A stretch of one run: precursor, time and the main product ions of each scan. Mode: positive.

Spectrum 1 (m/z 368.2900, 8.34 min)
327.0768[100]  128.9530[55]  262.1714[24]  266.8816[23]  191.8345[21]  349.9203[19]

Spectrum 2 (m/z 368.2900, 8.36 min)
350.1794[100]  323.2219[47]  351.2921[46]  310.2606[44]  332.2545[23]  308.1422[16]  327.1011[13]  305.2390[12]  309.1891[12]  336.3079[11]  324.2929[11]  295.2884[8]  294.2449[8]  236.0987[8]  333.2857[7]  200.0386[6]  224.1948[6]  198.1744[5]

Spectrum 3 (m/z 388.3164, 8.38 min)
332.1334[100]  261.2206[28]  331.1295[28]  278.2476[26]  279.2309[25]  352.2458[25]  163.0745[21]  296.2586[11]  128.9540[9]  243.2106[9]  197.0775[7]  149.1340[7]  277.2119[7]  142.1359[6]  182.9759[6]  106.9225[6]  142.9001[5]  166.8027[5]

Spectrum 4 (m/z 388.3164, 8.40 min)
343.1347[100]  296.1756[51]  278.1949[43]  332.1873[11]  370.2853[8]  325.1868[6]  331.1491[5]  294.2593[5]  371.1619[5]  352.2717[4]  163.0215[3]  312.1941[3]

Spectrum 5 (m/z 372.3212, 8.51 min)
327.1299[100]  260.1525[61]  334.2138[33]  356.1582[29]  354.1612[28]  147.0743[22]  309.2173[21]  242.1938[20]  336.3949[19]  259.1487[19]  355.0912[17]  241.1340[13]  129.0583[13]  313.2046[9]  327.8832[6]  296.2022[6]  130.0035[5]  148.1391[5]

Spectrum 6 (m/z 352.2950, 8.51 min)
334.1747[100]  128.9530[13]  316.1654[12]  159.0648[10]  194.1144[9]  270.2402[7]  317.1496[6]  224.1237[6]  234.0854[5]  226.1001[5]  121.0881[4]  282.1621[4]  109.1003[4]  139.8225[4]  181.8956[4]  304.2308[4]  109.9903[4]

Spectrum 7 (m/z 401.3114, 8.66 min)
383.2360[100]  365.3966[32]  236.1239[31]  356.2982[30]  195.0266[23]  268.1609[20]  341.0110[15]  384.2372[15]  345.1365[11]  338.0824[11]  220.0677[10]  343.2309[10]  316.0573[8]  324.7904[8]  249.1576[8]  273.2021[8]  233.0456[8]  253.2021[8]

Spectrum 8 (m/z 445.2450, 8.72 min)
427.2404[100]  429.1743[51]  428.3733[34]  400.3164[19]  413.2110[17]  360.2032[16]  341.1497[9]  380.9231[9]  325.3249[8]  399.2312[8]  305.0903[8]  221.0867[7]  395.1021[6]  396.9473[6]  384.4312[6]  409.3026[5]  437.0120[5]  346.3430[5]

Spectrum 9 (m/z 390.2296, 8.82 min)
249.0833[100]  345.1606[84]  334.1234[83]  372.3448[60]  373.2923[56]  237.1426[50]  220.1578[31]  327.1245[25]  359.3040[22]  293.1975[19]  184.0910[18]  344.3104[18]  278.2241[16]  330.2416[15]  333.2361[14]  345.9592[13]  263.0863[12]  354.1780[11]

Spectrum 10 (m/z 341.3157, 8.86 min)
258.0441[100]  206.0726[26]  323.1073[21]  128.9531[7]  324.0912[5]  287.1299[5]  170.0958[4]  179.0615[4]  138.0101[2]  240.0338[2]  95.0855[2]  136.0514[2]

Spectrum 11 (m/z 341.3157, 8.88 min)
257.9991[100]  323.1463[90]  324.0931[44]  206.1665[24]  267.3104[12]  278.2345[11]  296.1734[11]  285.1993[8]  309.3536[6]  281.1877[6]  257.1639[6]  170.1552[5]  172.9430[5]  277.3466[4]  297.0832[4]  288.1465[4]  287.2247[4]  141.0225[3]

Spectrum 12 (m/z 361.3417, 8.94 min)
316.2431[100]  343.2506[12]  344.2545[7]  298.2503[7]  329.3271[5]  278.1722[4]  325.2582[3]  315.3057[3]  233.1730[3]  136.9989[2]

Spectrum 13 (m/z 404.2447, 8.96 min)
387.2203[100]  321.1072[42]  386.2173[18]  359.1641[11]  341.0973[11]  206.0516[9]  201.0907[8]  199.0630[6]  330.2374[4]  265.0992[4]  170.0331[4]  182.2124[3]  140.0054[3]  280.2558[3]  321.8486[3]  113.0279[3]  259.0936[3]  167.0538[2]

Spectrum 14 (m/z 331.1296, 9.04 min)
275.0885[100]  174.9338[85]  231.0199[52]  227.0846[11]  83.0478[8]  180.9337[7]  313.1903[6]  101.0959[5]  285.8354[5]  252.9780[4]  301.1884[4]  255.1149[4]  314.2268[3]  256.9207[3]  233.2514[2]

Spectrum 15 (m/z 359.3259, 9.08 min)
128.9532[100]  140.0260[95]  279.2324[93]  276.1139[92]  206.0725[91]  343.1746[83]  296.2586[69]  261.2209[60]  274.9107[60]  342.2340[51]  170.0968[49]  341.2044[46]  220.1683[42]  291.2422[37]  342.1534[35]  109.1002[29]  208.0679[29]  219.1854[23]

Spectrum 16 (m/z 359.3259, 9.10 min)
314.1954[100]  296.2131[37]  341.2595[12]  278.2679[10]  276.1989[7]  342.2018[6]  301.1185[4]  206.0981[3]  327.3617[3]  156.1274[3]  286.1736[3]  135.0650[3]  300.1855[3]  324.2220[2]  316.1109[2]

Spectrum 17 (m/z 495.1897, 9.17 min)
439.1269[100]  369.1891[14]  495.1824[11]  477.3226[4]  410.1514[3]  385.1911[2]  450.2601[2]  463.1273[2]

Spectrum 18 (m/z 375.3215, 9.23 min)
330.2126[100]  172.0804[86]  357.2584[38]  155.1806[17]  358.2297[14]  315.1738[11]  317.2261[6]  259.1298[5]  305.1419[5]  270.3263[5]  331.3610[5]  343.2119[4]  292.1653[4]  311.8430[4]  359.2971[4]  109.0988[3]  339.1333[3]  275.0372[3]

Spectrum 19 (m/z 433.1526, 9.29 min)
378.0783[100]  389.1930[76]  321.9977[30]  377.0898[23]  280.0652[22]  320.9695[21]  416.3291[18]  244.9091[18]  388.1945[13]  322.9425[12]  279.1146[10]  223.0224[8]  224.0040[8]  398.4409[7]  216.0803[7]  336.1864[7]  323.9114[5]  324.9736[4]

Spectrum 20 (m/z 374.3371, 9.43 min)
374.3415[100]  255.2308[25]  128.9534[20]  357.1815[18]  291.1324[17]  221.1120[16]  207.0765[14]  336.2467[13]  206.0709[9]  282.2765[9]  119.0857[9]  167.8801[8]  233.0833[8]  359.8521[8]  232.8093[8]  281.9348[7]  211.8436[7]  212.9418[7]

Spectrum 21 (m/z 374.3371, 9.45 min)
356.1913[100]  357.2990[52]  329.2446[41]  316.1177[35]  276.2999[33]  336.2437[31]  318.0962[15]  234.0919[14]  358.1031[13]  202.0426[12]  311.3362[12]  291.1394[12]  265.1594[11]  282.1951[10]  144.1476[10]  255.3179[10]  372.3226[8]  280.0349[8]

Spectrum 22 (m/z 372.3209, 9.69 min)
336.2502[100]  111.0442[54]  196.0394[45]  129.0540[42]  327.0783[36]  195.0364[36]  356.0673[22]  128.9526[22]  356.1751[21]  106.8511[21]  235.7633[18]  345.0104[17]  187.9342[16]  121.0135[16]  243.2000[16]  205.0766[15]  162.9683[15]  280.0067[14]

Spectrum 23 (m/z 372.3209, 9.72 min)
327.1284[100]  260.2170[82]  309.1765[40]  354.1874[33]  356.0187[29]  259.0355[28]  355.1824[22]  336.1849[16]  328.0910[15]  242.2050[14]  146.9845[14]  128.9970[12]  241.2089[10]  312.1805[8]  291.2332[6]  193.1732[5]  283.2834[5]  330.0139[5]

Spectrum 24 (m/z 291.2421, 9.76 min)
274.1836[100]  206.0417[71]  208.0065[64]  273.0611[38]  169.9759[15]  221.1308[10]  217.0466[7]  255.2268[6]  204.0986[6]  95.0965[4]  207.0602[4]  235.1673[4]  256.1639[4]  233.0196[4]  231.2734[4]  249.2005[3]  168.1412[3]  151.0190[3]

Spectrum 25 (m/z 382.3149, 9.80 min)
103.0550[100]  175.1015[74]  364.2546[33]  337.2163[16]  365.2769[12]  252.2649[5]  284.2747[5]  236.0642[3]  347.1893[3]  260.0253[3]  233.0080[3]  329.2878[3]  319.2419[3]  176.1293[3]  280.1226[3]  296.8972[2]  324.1899[2]  249.1897[2]

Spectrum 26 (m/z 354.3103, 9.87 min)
103.0311[100]  175.0386[87]  337.2173[48]  309.2775[3]

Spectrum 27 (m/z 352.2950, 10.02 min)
116.0529[100]  335.2929[97]  165.0304[92]  270.2430[80]  128.9533[73]  159.0653[71]  166.0838[65]  294.2420[64]  307.2941[39]  129.1245[34]  248.2129[33]  128.0583[31]

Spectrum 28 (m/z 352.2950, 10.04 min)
334.3132[100]  335.2885[72]  165.1770[41]  166.0201[30]  222.0831[28]  275.1877[27]  294.2840[27]  210.2251[25]  307.2366[25]  303.1751[22]  296.3525[21]  226.1685[20]  271.2104[19]  283.0308[18]  282.2317[18]  225.2067[17]  180.1682[16]  238.1167[16]

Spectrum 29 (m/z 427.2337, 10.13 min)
269.1135[100]  287.1419[26]  128.9784[15]  409.2618[9]  315.2746[3]  382.3288[3]  141.1225[3]  410.3402[3]  111.0633[3]

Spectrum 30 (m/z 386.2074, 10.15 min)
168.1017[100]  185.1270[98]  384.1274[66]  97.0649[54]  368.3370[51]  109.1002[42]  95.0852[40]  320.9049[38]  122.1027[38]  119.0852[37]  335.6750[34]  253.0065[32]  269.7491[29]

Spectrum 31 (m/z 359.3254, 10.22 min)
296.2583[100]  279.2311[72]  341.1753[72]  233.0838[53]  206.0730[43]  318.2276[31]  342.2407[28]  128.9536[24]  243.2114[19]  228.0375[17]  155.1436[16]  94.1119[15]  230.8896[15]  318.0172[14]  103.0379[13]  153.0635[13]  214.7830[13]

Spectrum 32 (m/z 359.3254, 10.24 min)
314.2397[100]  296.2409[16]  341.2039[12]  278.2703[4]  313.2061[3]  233.1692[2]

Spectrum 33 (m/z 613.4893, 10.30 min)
527.2132[100]  318.2263[44]  577.4561[35]  357.0673[17]  358.0681[16]  356.0686[13]  128.9526[10]  509.2014[9]  595.4626[9]  221.0838[7]  285.0138[7]  403.9786[6]  194.9058[6]  409.2950[6]  355.0638[6]  123.8821[6]  195.2014[5]  221.7711[5]

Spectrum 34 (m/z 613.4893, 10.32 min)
595.4238[100]  577.4600[74]  356.0970[44]  358.0348[43]  357.0536[40]  527.2108[37]  613.4948[22]  355.0797[21]  596.2003[19]  515.9634[15]  318.3386[12]  555.5161[12]  528.1732[11]  580.1873[10]  509.2753[9]  317.1908[7]  568.5045[7]  553.3980[6]

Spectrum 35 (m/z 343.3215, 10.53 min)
325.2528[100]  243.1737[53]  280.3268[44]  298.1576[27]  326.1801[25]  279.1645[17]  294.0542[14]  311.1286[10]  297.2552[10]  221.0822[9]  231.0972[8]  264.1333[7]  327.1254[6]  299.0214[6]  301.1143[5]  283.0900[5]  253.3102[4]  275.0321[3]

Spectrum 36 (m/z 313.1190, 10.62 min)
295.2164[100]  205.1107[65]  257.1073[45]  296.2521[41]  183.1661[30]  83.1051[27]  239.0086[26]  91.1287[17]  149.0466[16]  157.0090[13]  241.2953[12]  203.1003[10]  270.7775[10]  175.0541[9]  186.0960[8]  172.9954[7]  252.2557[7]  251.1104[7]

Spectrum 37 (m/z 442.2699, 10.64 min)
424.3842[100]  425.3684[86]  397.3231[58]  382.2482[25]  291.1079[16]  251.0465[14]  231.1815[14]  396.0138[14]  337.3643[13]  361.4180[11]  357.1931[11]  334.2441[10]  195.1998[9]  124.1313[9]  168.1790[8]  339.2844[8]  149.1055[8]  360.2043[8]

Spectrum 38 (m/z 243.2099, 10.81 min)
173.0950[100]  187.1012[83]  159.0593[52]  161.0715[38]  201.1736[36]  215.1345[31]  145.0901[29]  147.1568[27]  131.0242[25]  175.0631[24]  135.0643[16]  133.1199[9]  119.0937[8]  163.1232[6]  123.0577[4]  95.0838[3]  107.0831[2]

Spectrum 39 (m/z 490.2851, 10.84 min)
195.0365[100]  349.2445[59]  259.2511[53]  128.9536[48]  175.1637[42]  316.0556[41]  346.9358[40]  455.2101[39]  459.4469[38]  395.3283[38]

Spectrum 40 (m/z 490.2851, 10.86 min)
472.3573[100]  473.3981[57]  194.9962[50]  445.3855[39]  348.9547[28]  471.5073[21]  405.2222[19]  455.4452[16]  288.2883[14]  427.3340[12]  373.2582[12]  295.3007[12]  402.2785[12]  417.2338[11]  391.2917[10]  431.7859[10]  355.3514[10]  192.0967[9]

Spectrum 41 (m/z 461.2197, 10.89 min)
461.2210[100]  353.1871[53]  405.1581[19]  165.0309[13]  297.1247[6]  241.0618[4]  128.9532[3]  109.0411[2]  427.3226[2]  164.9209[2]  175.0882[1]

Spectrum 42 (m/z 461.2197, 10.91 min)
405.0893[100]  353.1861[90]  443.1420[22]  444.4755[19]  416.3568[10]  164.9616[7]  429.2718[6]  307.1523[6]  349.0657[5]  363.3994[4]  406.1904[4]  443.7704[4]  417.1753[4]  354.1917[4]  297.1640[3]  318.1671[3]  374.3309[3]  398.1942[3]

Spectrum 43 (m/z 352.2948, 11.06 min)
334.2580[100]  335.2447[66]  296.2588[43]  317.3367[40]  282.2396[32]  307.3287[30]  275.1402[18]  271.2428[16]  289.0926[13]  194.2086[13]  224.0925[13]  308.3029[12]  350.1915[11]  294.3156[9]  283.2468[9]  304.2426[8]  181.1615[8]  299.1639[8]

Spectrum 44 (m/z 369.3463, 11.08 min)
327.0773[100]  369.3502[19]  227.0472[16]  313.1183[10]  328.0808[9]  95.0855[5]  290.8082[4]  126.8908[3]  149.0451[3]  163.9459[3]  108.9363[3]  127.9841[3]  219.8544[3]

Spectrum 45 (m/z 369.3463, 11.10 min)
313.1673[100]  327.0619[66]  351.2561[65]  324.2178[58]  296.2446[20]  281.1669[19]  227.0576[16]  309.3546[14]  243.2039[13]  311.1780[12]  282.9161[11]  278.2961[11]  352.3092[10]  259.3197[9]  323.3422[8]  195.1076[8]  254.0972[7]  226.1986[7]

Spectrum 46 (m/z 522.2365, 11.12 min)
449.1058[100]  505.1711[67]  504.1987[42]  513.6633[22]  462.2590[11]  466.2317[10]  477.3230[9]  464.0792[7]  478.1572[5]  487.3524[5]  296.2435[4]  452.1981[4]  416.3942[4]  402.2122[4]  495.1656[3]  336.1324[3]  506.0708[3]  507.0016[3]

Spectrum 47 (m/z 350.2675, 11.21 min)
350.2639[100]  279.2325[14]  261.2210[12]  128.9539[11]  116.0535[6]  243.2109[4]  190.0944[4]  184.2279[4]

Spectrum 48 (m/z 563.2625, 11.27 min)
545.4357[100]  546.3842[61]  505.3269[49]  544.5634[43]  478.2458[43]  507.2177[38]  520.1243[37]  519.2320[34]  503.2383[33]  238.1315[30]  521.3487[27]  487.4485[24]  502.4585[24]  517.4360[21]  518.5276[19]  327.3485[18]  475.0965[17]  370.2196[17]

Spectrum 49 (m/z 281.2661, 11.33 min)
264.2003[100]  246.1934[39]  263.2007[13]  245.2181[8]  222.2305[2]

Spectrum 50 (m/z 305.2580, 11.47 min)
288.1387[100]  206.0201[42]  222.0929[34]  287.2272[9]  170.1464[9]  235.2189[8]  208.0890[4]  212.2279[4]  223.1819[4]  203.9513[3]  289.3122[3]  249.1392[3]

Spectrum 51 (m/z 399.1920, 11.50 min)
299.1105[100]  343.0850[88]  199.0173[12]  381.1804[6]  255.1589[4]

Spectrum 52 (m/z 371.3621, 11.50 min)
315.1347[100]  175.0151[45]  231.0776[19]  259.0727[17]  195.0356[16]  111.0439[8]  116.9678[8]  129.0543[5]  101.0596[4]

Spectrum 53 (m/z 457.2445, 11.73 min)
439.2807[100]  398.9303[17]  412.1852[15]  156.1524[12]  401.1704[12]  440.2370[12]  298.2470[11]  397.1952[10]  233.1630[10]  371.9988[9]  411.3244[7]  334.2478[7]  366.7043[7]  280.0536[6]  425.3937[6]  250.0456[6]  345.1920[6]  421.1689[6]

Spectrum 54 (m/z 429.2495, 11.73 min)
98.9841[100]  208.9527[47]  359.0279[18]  341.0169[10]  318.9212[7]  149.0445[6]  233.0831[3]

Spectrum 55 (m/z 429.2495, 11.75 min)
318.8391[100]  340.9380[14]  208.8197[10]  411.2748[3]  319.8505[3]

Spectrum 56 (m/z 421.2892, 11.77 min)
172.0852[100]  376.1279[89]  276.0620[64]  188.1096[27]  155.0209[22]  403.2572[13]  135.0819[11]  107.0505[7]  171.1237[6]  260.0645[6]  305.2418[5]  125.1500[5]  109.1304[4]  304.1232[4]  187.1984[4]  404.3691[4]  376.9186[4]  111.1357[3]

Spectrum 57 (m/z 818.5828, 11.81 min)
633.5839[100]  773.5442[22]  800.4712[14]  731.6206[10]  277.1509[6]  233.1755[5]  801.1984[5]  639.4186[4]  523.3625[3]  613.4478[3]  636.3781[3]  688.6830[3]  777.5284[3]  733.3385[3]  646.3595[3]  291.2413[2]  815.0958[2]  634.3910[2]

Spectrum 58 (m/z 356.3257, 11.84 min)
311.1619[100]  338.2943[82]  318.2815[82]  339.1544[57]  312.2137[32]  216.2608[30]  296.1633[24]  300.1696[21]  288.2483[15]  293.2582[14]  313.0787[13]  321.3026[12]  319.0123[11]  226.1163[11]  286.1169[9]  124.9879[8]  282.1390[8]  283.2592[7]

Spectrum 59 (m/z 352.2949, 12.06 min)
128.9532[100]  334.1921[89]  270.2408[80]  316.2248[60]  278.0918[50]  236.0825[42]  209.1890[42]  130.0858[40]  266.8307[38]  214.8100[38]  115.8358[37]  119.8331[36]  117.8408[35]  306.1959[34]

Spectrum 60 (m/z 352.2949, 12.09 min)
334.3192[100]  294.3684[40]  335.2659[26]  289.1680[15]  278.1170[14]  280.1357[14]  211.2413[10]  279.2896[9]  296.2485[8]  222.1290[7]  238.0797[7]  323.3669[7]  253.1049[7]  210.0556[6]  179.2225[6]  316.2583[6]  320.3998[5]  189.1871[5]

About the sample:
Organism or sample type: Mus musculus
Instrument: LTQ Orbitrap Velos
Preparation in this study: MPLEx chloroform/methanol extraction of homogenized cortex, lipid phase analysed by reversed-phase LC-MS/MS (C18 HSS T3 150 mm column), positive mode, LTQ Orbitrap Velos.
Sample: material: brain cortex; treatment: mock (PBS); strain: C57BL/6J; time: 2 days; method: LC-MS/MS lipidomics, positive mode, C18 150 mm; extract: MPLEx chloroform/methanol, lipid phase
Project: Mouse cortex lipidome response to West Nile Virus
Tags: omics, lipidomics, WNV
Accession: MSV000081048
